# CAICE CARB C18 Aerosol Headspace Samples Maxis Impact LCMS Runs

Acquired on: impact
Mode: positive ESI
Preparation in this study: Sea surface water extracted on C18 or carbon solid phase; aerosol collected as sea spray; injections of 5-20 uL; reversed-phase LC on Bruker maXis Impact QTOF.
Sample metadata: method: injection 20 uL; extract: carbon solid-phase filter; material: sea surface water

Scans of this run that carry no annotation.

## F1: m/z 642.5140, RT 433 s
- 105.000,13
- 135.003,15
- 144.924,12
- 161.018,18
- 161.132,17
- 177.069,11
- 179.232,13
- 186.987,12
- 256.974,11
- 261.228,13
- 269.012,16
- 271.182,38
- 272.186,14
- 288.956,21
- 289.189,55
- 290.203,17
- 299.216,13
- 306.943,29
- 317.197,11
- 325.118,12
- 344.989,13
- 346.213,12
- 357.880,14
- 363.859,13
- 374.942,12
- 516.732,12
- 584.051,13
- 642.516,100

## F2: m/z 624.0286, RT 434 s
- 393.974,4
- 455.988,3
- 477.990,5
- 540.006,13
- 541.006,5
- 558.014,5
- 622.029,100

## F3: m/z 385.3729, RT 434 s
- 139.104,9
- 146.090,9
- 151.152,9
- 159.119,9
- 160.958,8
- 163.150,10
- 164.119,9
- 169.065,8
- 184.891,8
- 189.056,9
- 195.133,7
- 205.014,7
- 215.120,7
- 220.972,7
- 243.053,9
- 256.881,10
- 259.242,7
- 267.259,7
- 281.010,7
- 283.158,8
- 298.289,7
- 313.255,10
- 314.271,7
- 324.328,100
- 325.334,33
- 326.339,9
- 367.270,7
- 383.317,7

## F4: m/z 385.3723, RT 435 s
- 98.978,8
- 129.988,6
- 145.078,7
- 156.949,5
- 159.094,6
- 185.893,7
- 199.128,6
- 220.937,7
- 222.960,7
- 223.965,7
- 237.116,7
- 239.002,8
- 257.203,6
- 262.950,8
- 263.899,8
- 267.266,6
- 272.223,6
- 283.065,7
- 283.232,7
- 290.900,9
- 297.278,15
- 320.310,8
- 324.326,100
- 325.331,19
- 326.324,6
- 345.027,7
- 348.288,7
- 374.023,6

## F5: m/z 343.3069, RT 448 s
- 104.988,8
- 105.004,5
- 105.995,6
- 132.067,13
- 134.076,4
- 145.073,9
- 146.078,9
- 147.114,8
- 154.935,6
- 160.051,6
- 163.084,7
- 172.106,5
- 179.108,5
- 198.983,6
- 209.986,4
- 213.133,6
- 219.173,7
- 223.070,7
- 237.879,10
- 262.960,8
- 263.202,6
- 296.293,6
- 303.154,4
- 306.748,4
- 334.912,7
- 341.259,6
- 341.292,5
- 343.312,100

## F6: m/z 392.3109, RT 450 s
- 110.056,3
- 120.966,4
- 138.973,4
- 149.098,4
- 168.905,4
- 182.903,4
- 215.865,4
- 217.102,3
- 230.931,3
- 250.178,20
- 251.184,6
- 253.040,3
- 258.001,3
- 264.196,15
- 265.204,6
- 266.181,3
- 278.085,6
- 282.038,3
- 288.790,3
- 311.152,3
- 333.018,3
- 360.297,4
- 363.370,4
- 374.792,3
- 377.245,3
- 390.270,3
- 390.298,3
- 392.316,100

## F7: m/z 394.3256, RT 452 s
- 135.854,1
- 141.070,1
- 143.875,2
- 180.892,1
- 185.912,1
- 200.951,2
- 210.029,2
- 214.147,2
- 219.179,2
- 228.994,2
- 237.171,2
- 244.198,2
- 250.177,2
- 251.178,2
- 255.964,2
- 256.961,2
- 264.199,3
- 264.235,1
- 280.171,2
- 296.091,2
- 324.329,2
- 343.270,3
- 344.982,2
- 373.815,2
- 384.856,2
- 392.104,2
- 392.313,30
- 394.329,100

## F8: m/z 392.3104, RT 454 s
- 103.035,4
- 127.115,3
- 161.056,4
- 168.097,3
- 172.986,5
- 181.004,4
- 208.137,4
- 214.124,3
- 229.993,3
- 236.163,16
- 236.204,4
- 236.895,4
- 237.168,5
- 250.181,9
- 251.184,8
- 266.132,4
- 305.058,4
- 309.887,4
- 311.173,3
- 311.907,4
- 313.186,3
- 331.890,3
- 338.198,3
- 343.277,3
- 360.291,4
- 373.200,4
- 390.219,4
- 392.314,100

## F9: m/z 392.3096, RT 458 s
- 104.994,9
- 123.121,10
- 131.063,11
- 142.852,10
- 151.108,10
- 181.080,9
- 184.888,26
- 209.120,10
- 218.126,9
- 219.002,12
- 228.996,13
- 235.166,11
- 236.091,11
- 236.159,9
- 244.951,11
- 250.172,13
- 275.171,11
- 276.893,9
- 283.922,10
- 287.120,9
- 292.115,9
- 308.946,9
- 312.965,10
- 368.403,11
- 376.263,14
- 390.302,10
- 390.390,9
- 392.313,100

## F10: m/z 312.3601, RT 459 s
- 133.062,5
- 136.086,7
- 144.100,7
- 149.023,7
- 151.110,6
- 197.245,5
- 206.811,6
- 254.284,5
- 255.116,7
- 271.181,4
- 272.191,8
- 274.937,4
- 283.188,6
- 292.040,10
- 292.914,5
- 309.322,5
- 310.325,5
- 312.364,100

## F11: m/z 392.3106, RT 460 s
- 95.086,8
- 129.079,5
- 150.039,5
- 155.131,4
- 159.973,4
- 187.022,5
- 207.030,6
- 222.851,5
- 224.068,6
- 225.044,9
- 226.056,5
- 227.044,5
- 228.019,4
- 242.158,4
- 250.185,8
- 251.174,4
- 264.183,5
- 264.206,6
- 277.121,5
- 282.056,5
- 283.051,4
- 288.987,5
- 300.067,8
- 301.070,5
- 321.226,4
- 328.000,6
- 371.922,5
- 392.314,100

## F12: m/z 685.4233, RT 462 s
- 128.956,43
- 177.106,42
- 184.886,51
- 186.995,75
- 228.990,100
- 230.931,50
- 268.998,37
- 290.951,39
- 293.987,38
- 322.935,39
- 337.007,50
- 351.051,41
- 351.185,44
- 360.231,36
- 379.132,37
- 392.310,56
- 440.201,38
- 449.120,36
- 464.959,43
- 496.279,49
- 499.139,38
- 517.325,36
- 552.333,56
- 607.469,45
- 609.395,39
- 611.401,38
- 656.891,37
- 683.433,74

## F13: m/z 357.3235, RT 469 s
- 98.978,4
- 123.083,3
- 132.070,13
- 132.089,5
- 133.106,3
- 145.076,4
- 160.114,4
- 163.114,4
- 166.158,4
- 187.145,4
- 201.146,4
- 215.176,4
- 216.968,4
- 257.197,4
- 258.196,4
- 268.314,4
- 269.259,4
- 274.980,4
- 283.228,3
- 295.189,4
- 310.938,3
- 318.178,4
- 320.944,4
- 324.337,3
- 337.949,3
- 344.772,4
- 355.310,4
- 357.328,100

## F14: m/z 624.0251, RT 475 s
- 475.993,5
- 477.987,9
- 540.003,14
- 558.017,4
- 622.029,100
- 624.034,4

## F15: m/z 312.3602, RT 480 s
- 123.041,72
- 139.107,79
- 185.127,58
- 199.000,100
- 217.205,89
- 224.990,84
- 238.134,77
- 256.965,82
- 259.092,77
- 267.179,60
- 269.815,53
- 296.150,56

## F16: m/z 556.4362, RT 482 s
- 119.064,13
- 142.940,11
- 169.186,12
- 184.892,22
- 185.879,13
- 187.001,15
- 228.986,16
- 233.100,13
- 257.028,11
- 259.944,11
- 269.005,11
- 270.900,11
- 302.884,11
- 307.937,12
- 311.130,100
- 312.290,10
- 313.128,24
- 329.137,12
- 356.993,13
- 393.123,34
- 395.137,12
- 402.248,10
- 415.853,14
- 447.882,13
- 471.940,11
- 473.346,10
- 554.477,10
- 554.528,14

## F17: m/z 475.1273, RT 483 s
- 104.997,8
- 142.939,12
- 176.108,6
- 233.216,6
- 249.956,7
- 260.175,6
- 264.148,6
- 285.979,7
- 288.176,8
- 291.888,7
- 297.105,6
- 301.882,8
- 311.125,58
- 312.129,15
- 325.108,6
- 361.402,8
- 385.196,6
- 391.144,7
- 393.093,7
- 395.007,7
- 396.134,7
- 404.357,7
- 415.274,6
- 416.296,8
- 435.276,6
- 447.302,6
- 472.286,8
- 473.345,100

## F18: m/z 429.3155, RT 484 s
- 111.076,5
- 136.925,13
- 154.929,8
- 158.085,6
- 173.106,6
- 182.958,7
- 195.960,7
- 201.104,8
- 222.901,6
- 236.935,6
- 251.171,6
- 262.988,18
- 268.997,10
- 299.238,6
- 300.195,6
- 305.113,8
- 310.739,5
- 324.120,5
- 341.126,6
- 341.171,5
- 345.234,7
- 348.229,6
- 361.145,5
- 384.892,6
- 385.255,6
- 396.130,5
- 426.410,5
- 429.320,100

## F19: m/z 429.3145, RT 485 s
- 104.989,32
- 136.923,17
- 142.040,13
- 154.930,13
- 182.948,12
- 184.889,31
- 184.964,11
- 186.995,11
- 226.870,11
- 229.170,12
- 236.943,13
- 242.954,13
- 249.020,11
- 262.983,20
- 263.977,11
- 264.999,12
- 271.204,11
- 289.261,15
- 300.091,14
- 305.120,14
- 307.121,14
- 333.280,12
- 341.122,16
- 350.299,12
- 388.976,11
- 408.346,12
- 427.359,11
- 429.318,100

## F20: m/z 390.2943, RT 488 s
- 96.077,9
- 104.996,10
- 109.096,8
- 142.947,10
- 147.075,9
- 149.028,10
- 184.898,8
- 221.943,10
- 222.964,6
- 225.044,6
- 238.932,8
- 262.983,6
- 269.035,7
- 276.089,8
- 279.118,8
- 311.136,18
- 311.255,7
- 323.307,10
- 325.370,8
- 339.396,10
- 340.995,8
- 361.187,8
- 371.271,7
- 373.174,6
- 376.277,8
- 381.218,9
- 388.243,10
- 390.299,100

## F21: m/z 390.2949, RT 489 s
- 91.053,8
- 130.987,7
- 135.000,6
- 149.026,8
- 167.083,6
- 203.071,6
- 203.899,5
- 208.138,5
- 209.126,7
- 222.907,8
- 222.946,6
- 223.124,6
- 228.984,7
- 236.165,8
- 237.165,5
- 237.959,5
- 263.170,5
- 274.924,5
- 284.844,6
- 289.284,5
- 301.219,5
- 309.209,11
- 321.240,5
- 342.255,5
- 365.295,6
- 371.148,6
- 372.139,6
- 390.297,100

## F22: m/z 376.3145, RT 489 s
- 98.970,54
- 104.858,50
- 128.957,46
- 151.115,35
- 157.046,64
- 179.105,38
- 196.099,45
- 211.991,62
- 229.125,55
- 236.125,52
- 253.138,43
- 263.124,35
- 273.926,38
- 279.137,46
- 293.211,44
- 293.998,32
- 296.184,22
- 297.239,100
- 310.966,35
- 317.140,41
- 319.087,35
- 330.920,34
- 333.178,44
- 351.155,37
- 356.238,23
- 360.141,28
- 367.411,34

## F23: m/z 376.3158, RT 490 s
- 60.934,2
- 74.955,2
- 104.990,2
- 118.925,2
- 125.061,3
- 135.000,2
- 145.030,2
- 149.030,3
- 149.103,2
- 179.111,2
- 186.148,2
- 186.987,4
- 190.160,3
- 231.978,3
- 234.810,2
- 243.155,2
- 245.973,2
- 248.151,2
- 256.961,2
- 260.865,2
- 269.171,3
- 274.940,2
- 275.274,2
- 297.229,3
- 327.997,2
- 352.289,3
- 359.236,2
- 376.321,100

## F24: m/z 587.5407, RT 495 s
- 104.992,20
- 128.949,14
- 140.106,12
- 168.014,10
- 180.981,23
- 186.993,10
- 225.142,11
- 240.225,11
- 243.127,11
- 247.003,10
- 256.971,10
- 260.875,10
- 262.982,18
- 275.178,14
- 282.968,12
- 320.934,11
- 340.950,10
- 343.238,10
- 344.986,18
- 371.148,11
- 451.158,12
- 461.847,11
- 471.254,10
- 517.325,10
- 558.013,10
- 570.379,10
- 585.417,12
- 587.544,100

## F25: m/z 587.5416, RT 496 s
- 104.992,11
- 147.993,11
- 184.894,13
- 199.154,10
- 213.130,10
- 222.960,11
- 228.977,10
- 229.143,14
- 244.002,13
- 254.995,11
- 262.985,33
- 264.953,13
- 269.000,11
- 288.949,11
- 328.944,10
- 332.274,10
- 338.974,10
- 340.979,10
- 342.880,13
- 343.131,12
- 344.974,16
- 362.843,10
- 366.843,11
- 444.811,11
- 447.297,11
- 532.050,11
- 575.113,10
- 587.549,100

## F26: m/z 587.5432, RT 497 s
- 129.983,10
- 162.939,11
- 180.981,10
- 186.998,11
- 187.017,12
- 195.089,10
- 227.056,13
- 262.981,29
- 268.991,11
- 280.987,15
- 302.867,10
- 341.207,14
- 343.057,10
- 345.053,11
- 359.213,17
- 365.850,12
- 367.205,13
- 382.889,12
- 417.051,12
- 420.310,11
- 420.967,12
- 425.214,12
- 449.917,11
- 498.894,10
- 554.299,13
- 559.837,15
- 562.678,12
- 587.549,100

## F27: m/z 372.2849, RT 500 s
- 104.990,67
- 112.968,62
- 128.952,72
- 132.063,73
- 135.125,95
- 140.068,62
- 145.079,70
- 159.096,70
- 160.950,67
- 186.987,70
- 193.833,68
- 195.067,68
- 198.089,70
- 200.993,87
- 201.168,67
- 247.898,63
- 255.901,75
- 262.032,68
- 266.136,80
- 273.261,63
- 275.775,70
- 285.230,80
- 320.054,68
- 324.330,68
- 333.937,75
- 353.956,87
- 362.124,65
- 372.288,100

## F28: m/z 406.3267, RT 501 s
- 104.990,7
- 130.978,11
- 135.007,7
- 172.977,8
- 184.888,17
- 186.999,18
- 198.969,10
- 223.912,7
- 243.031,8
- 250.264,7
- 256.092,7
- 299.065,9
- 304.232,11
- 312.328,6
- 316.234,6
- 325.136,9
- 341.189,8
- 357.368,11
- 367.201,9
- 367.247,9
- 374.331,7
- 376.261,9
- 392.261,7
- 400.770,8
- 403.310,6
- 404.265,9
- 404.369,9
- 406.329,100

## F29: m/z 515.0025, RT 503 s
- 104.994,35
- 106.996,26
- 120.966,14
- 128.956,12
- 171.142,12
- 172.984,14
- 175.030,13
- 184.871,15
- 184.891,31
- 184.997,13
- 186.995,100
- 187.042,15
- 248.963,13
- 266.897,21
- 269.000,28
- 271.016,15
- 271.054,18
- 293.991,12
- 349.938,13
- 357.151,13
- 376.311,30
- 386.048,12
- 394.284,16
- 395.260,14
- 434.299,13
- 440.206,11
- 476.292,12
- 513.164,12

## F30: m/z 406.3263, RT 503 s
- 67.985,2
- 104.997,4
- 129.977,3
- 135.012,3
- 137.067,3
- 167.072,3
- 175.112,3
- 184.893,4
- 185.099,2
- 187.009,2
- 189.985,3
- 207.069,3
- 213.107,2
- 234.962,3
- 242.849,2
- 248.948,3
- 257.967,3
- 269.005,2
- 294.073,3
- 300.071,2
- 319.219,3
- 321.229,2
- 333.872,2
- 336.004,3
- 353.392,3
- 367.209,4
- 404.293,2
- 406.329,100

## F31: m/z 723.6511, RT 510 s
- 97.106,11
- 128.142,15
- 128.954,14
- 129.141,10
- 132.984,10
- 142.161,25
- 153.085,11
- 172.981,12
- 177.160,12
- 181.160,11
- 184.894,10
- 196.185,12
- 207.184,10
- 210.186,18
- 214.179,14
- 228.986,13
- 229.200,10
- 253.160,10
- 255.011,13
- 269.005,16
- 335.294,10
- 354.337,13
- 424.884,11
- 549.499,13
- 564.495,15
- 581.536,12
- 685.436,100
- 686.440,34

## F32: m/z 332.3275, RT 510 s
- 51.956,9
- 99.091,10
- 134.090,8
- 136.117,11
- 149.064,11
- 159.127,9
- 162.045,13
- 169.073,10
- 171.148,7
- 184.894,9
- 208.884,9
- 222.020,12
- 223.087,42
- 238.843,9
- 240.274,13
- 249.109,9
- 254.256,7
- 254.897,8
- 262.151,10
- 263.125,7
- 279.150,100
- 280.158,7
- 289.139,7
- 303.186,9
- 305.172,9
- 319.187,7
- 319.248,9
- 320.183,9

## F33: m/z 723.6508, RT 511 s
- 100.972,14
- 114.151,12
- 128.144,42
- 137.139,16
- 142.189,13
- 186.993,17
- 197.185,20
- 214.176,24
- 228.196,29
- 228.987,17
- 269.007,14
- 309.309,18
- 310.322,13
- 319.299,19
- 320.310,17
- 354.346,23
- 398.941,13
- 510.847,13
- 547.490,19
- 563.525,27
- 564.508,29
- 567.508,14
- 578.509,14
- 581.520,18
- 685.430,100
- 686.438,53
- 688.596,13
- 723.661,56

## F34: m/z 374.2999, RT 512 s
- 104.992,59
- 123.121,79
- 128.956,66
- 129.995,76
- 167.965,42
- 184.888,55
- 185.915,49
- 186.991,49
- 188.006,72
- 203.182,58
- 211.129,56
- 227.218,48
- 230.911,59
- 233.107,49
- 255.895,61
- 262.087,51
- 265.229,45
- 272.943,63
- 310.143,82
- 310.932,55
- 332.251,79
- 337.190,51
- 360.266,56
- 372.195,52
- 372.230,48
- 372.291,68
- 372.345,100
- 372.379,56

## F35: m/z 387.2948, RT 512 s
- 104.992,13
- 129.071,13
- 140.976,12
- 149.098,13
- 151.108,10
- 179.142,8
- 193.194,11
- 214.194,11
- 236.987,8
- 243.063,10
- 256.149,13
- 279.068,12
- 296.328,12
- 297.321,11
- 303.196,11
- 307.191,9
- 319.304,8
- 338.349,10
- 344.972,9
- 352.111,11
- 369.128,18
- 369.377,10
- 370.120,11
- 375.829,13
- 384.354,13
- 385.295,12
- 385.359,100
- 387.296,23

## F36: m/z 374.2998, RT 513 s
- 116.971,38
- 128.952,47
- 129.983,29
- 130.088,34
- 134.057,42
- 183.089,33
- 184.894,33
- 185.898,27
- 186.993,34
- 193.103,37
- 211.994,26
- 217.094,42
- 220.778,31
- 222.964,36
- 224.999,30
- 246.831,48
- 247.175,30
- 265.731,32
- 268.946,32
- 282.059,33
- 293.126,33
- 325.144,26
- 331.217,26
- 345.156,28
- 347.232,35
- 371.343,58
- 371.357,100
- 372.337,55

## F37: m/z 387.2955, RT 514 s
- 91.053,15
- 132.069,18
- 134.069,9
- 135.061,9
- 170.119,8
- 171.872,8
- 172.104,7
- 174.925,8
- 184.884,13
- 220.178,7
- 222.961,7
- 223.995,7
- 246.934,7
- 250.085,7
- 252.948,7
- 266.870,9
- 271.214,12
- 296.330,14
- 297.345,10
- 304.972,6
- 305.003,7
- 332.163,7
- 363.003,8
- 364.418,7
- 370.128,10
- 372.809,8
- 385.301,7
- 385.358,100

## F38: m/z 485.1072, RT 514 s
- 133.087,8
- 157.997,9
- 184.127,8
- 184.890,18
- 207.038,15
- 222.972,8
- 223.061,8
- 225.064,35
- 226.040,22
- 227.038,10
- 227.077,9
- 228.047,12
- 243.199,10
- 279.084,8
- 281.055,20
- 282.067,9
- 283.048,12
- 286.026,8
- 299.059,11
- 299.081,9
- 300.070,14
- 343.039,9
- 344.805,9
- 347.958,9
- 358.076,10
- 373.112,9
- 407.293,9
- 485.112,100

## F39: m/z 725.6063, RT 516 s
- 128.152,4
- 268.992,3
- 374.303,100
- 375.307,34
- 376.309,7
- 685.435,12
- 686.431,11
- 687.427,3
- 687.470,4
- 723.656,7

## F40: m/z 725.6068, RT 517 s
- 104.992,10
- 126.055,9
- 142.164,14
- 143.111,8
- 178.153,8
- 186.998,8
- 196.169,13
- 197.161,8
- 211.197,9
- 214.180,11
- 228.198,8
- 265.319,9
- 269.002,9
- 304.979,8
- 320.310,8
- 357.137,8
- 374.304,100
- 375.306,24
- 380.197,8
- 399.255,8
- 532.463,11
- 546.495,9
- 581.526,10
- 646.981,9
- 685.435,80
- 686.431,55
- 687.438,19
- 723.655,21

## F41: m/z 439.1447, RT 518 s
- 184.891,12
- 189.916,11
- 205.082,13
- 225.083,6
- 227.191,11
- 228.981,7
- 229.134,14
- 244.951,5
- 260.194,7
- 273.183,8
- 279.240,12
- 308.024,10
- 309.894,9
- 313.877,13
- 316.977,11
- 323.203,10
- 340.337,7
- 357.148,100
- 357.190,11
- 358.147,23
- 359.147,10
- 360.254,6
- 375.153,6
- 375.301,11
- 376.168,8
- 377.160,11
- 394.253,7
- 436.426,8

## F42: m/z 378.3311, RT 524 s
- 104.992,14
- 109.981,9
- 121.067,9
- 121.919,10
- 129.984,10
- 132.984,7
- 153.181,15
- 182.904,10
- 208.960,6
- 224.913,10
- 227.182,12
- 231.144,7
- 232.158,14
- 238.939,7
- 240.124,10
- 260.943,11
- 263.745,12
- 278.348,10
- 278.879,15
- 281.071,7
- 281.128,12
- 291.250,10
- 295.227,14
- 313.874,8
- 329.274,7
- 364.331,12
- 373.401,7
- 378.336,100

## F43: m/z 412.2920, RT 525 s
- 114.089,4
- 117.093,5
- 119.088,5
- 121.063,5
- 131.931,5
- 132.071,5
- 139.859,4
- 139.922,4
- 163.003,4
- 165.094,6
- 184.891,8
- 227.128,4
- 227.149,4
- 243.053,4
- 273.834,5
- 302.995,6
- 303.137,4
- 332.192,6
- 345.234,6
- 346.976,5
- 352.951,4
- 369.125,6
- 371.152,4
- 373.689,4
- 375.710,4
- 376.321,100
- 377.324,34
- 378.320,5

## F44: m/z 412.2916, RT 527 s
- 104.990,12
- 112.121,5
- 121.066,13
- 131.088,9
- 131.979,6
- 134.078,8
- 182.882,5
- 184.895,5
- 211.005,7
- 227.131,17
- 247.056,6
- 249.950,7
- 250.179,6
- 259.964,7
- 262.976,5
- 263.993,6
- 271.100,5
- 271.218,5
- 300.249,5
- 301.233,7
- 313.211,5
- 331.225,7
- 369.121,9
- 376.321,100
- 377.322,51
- 378.321,8
- 393.302,6
- 404.329,6

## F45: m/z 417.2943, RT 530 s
- 104.991,27
- 139.102,6
- 172.982,8
- 173.982,5
- 184.889,10
- 186.137,7
- 186.216,5
- 186.996,18
- 188.000,8
- 189.010,6
- 245.063,5
- 254.977,5
- 266.899,9
- 269.009,7
- 277.959,4
- 295.128,6
- 303.966,6
- 319.198,5
- 322.011,3
- 334.814,4
- 335.757,4
- 359.274,3
- 375.348,8
- 387.409,6
- 414.217,6
- 414.385,7
- 415.291,4
- 417.296,100

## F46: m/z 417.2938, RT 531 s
- 104.994,22
- 127.042,5
- 131.044,5
- 135.121,9
- 142.940,5
- 154.191,5
- 172.978,6
- 182.893,5
- 186.995,25
- 196.826,5
- 220.181,5
- 249.104,10
- 251.004,5
- 254.984,6
- 269.005,5
- 299.258,6
- 302.141,6
- 311.728,6
- 357.157,6
- 369.119,6
- 371.194,6
- 393.282,6
- 393.318,6
- 396.043,5
- 413.295,6
- 414.378,5
- 415.270,5
- 417.297,100

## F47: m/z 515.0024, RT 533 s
- 104.991,47
- 123.113,41
- 184.891,13
- 185.890,13
- 186.997,100
- 187.989,10
- 188.019,10
- 200.957,11
- 211.994,11
- 213.973,10
- 242.846,11
- 260.878,10
- 264.905,13
- 266.886,13
- 267.894,12
- 268.998,69
- 273.074,12
- 280.952,16
- 291.884,10
- 304.958,13
- 349.790,12
- 355.161,20
- 373.185,10
- 426.382,12
- 444.386,12
- 445.382,13
- 473.295,11
- 495.458,10

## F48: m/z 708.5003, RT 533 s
- 104.994,9
- 186.999,12
- 214.978,8
- 228.990,10
- 268.995,16
- 294.005,7
- 363.189,8
- 373.109,7
- 378.339,8
- 383.135,8
- 383.188,7
- 390.892,7
- 398.306,8
- 439.211,8
- 440.212,11
- 495.268,100
- 496.266,29
- 551.332,91
- 552.335,38
- 553.339,18
- 607.388,65
- 608.394,50
- 609.400,12
- 659.479,17
- 663.451,52
- 664.456,36
- 665.460,8
- 708.491,9

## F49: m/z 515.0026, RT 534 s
- 104.993,67
- 107.984,9
- 110.102,11
- 123.119,19
- 141.070,10
- 158.120,11
- 182.898,13
- 184.889,22
- 186.998,100
- 189.054,12
- 212.014,13
- 224.159,10
- 228.999,9
- 231.228,13
- 243.137,12
- 254.980,10
- 267.910,12
- 269.001,67
- 354.278,10
- 355.170,13
- 364.042,12
- 367.210,11
- 378.319,11
- 389.839,12
- 444.381,18
- 445.387,10
- 446.231,11
- 511.474,10

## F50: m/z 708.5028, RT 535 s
- 186.995,10
- 197.134,8
- 228.987,10
- 349.289,7
- 382.109,6
- 383.140,8
- 403.942,8
- 439.205,18
- 457.232,6
- 477.969,7
- 493.770,7
- 495.266,99
- 496.268,20
- 497.282,7
- 551.333,100
- 552.332,41
- 552.411,9
- 553.343,13
- 607.388,86
- 607.475,10
- 608.397,35
- 609.404,11
- 642.408,6
- 663.455,83
- 663.547,7
- 664.457,32
- 665.455,9
- 665.526,7

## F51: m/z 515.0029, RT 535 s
- 93.976,12
- 104.992,46
- 123.114,13
- 128.954,17
- 138.096,15
- 151.152,17
- 165.094,16
- 175.886,17
- 182.901,12
- 184.885,19
- 186.996,100
- 236.165,12
- 247.210,13
- 257.118,15
- 267.888,16
- 269.001,54
- 281.302,15
- 284.848,13
- 346.781,13
- 391.148,15
- 442.355,15
- 444.384,23
- 445.379,15
- 451.138,14
- 495.473,13
- 496.412,13
- 513.432,18
- 513.471,13
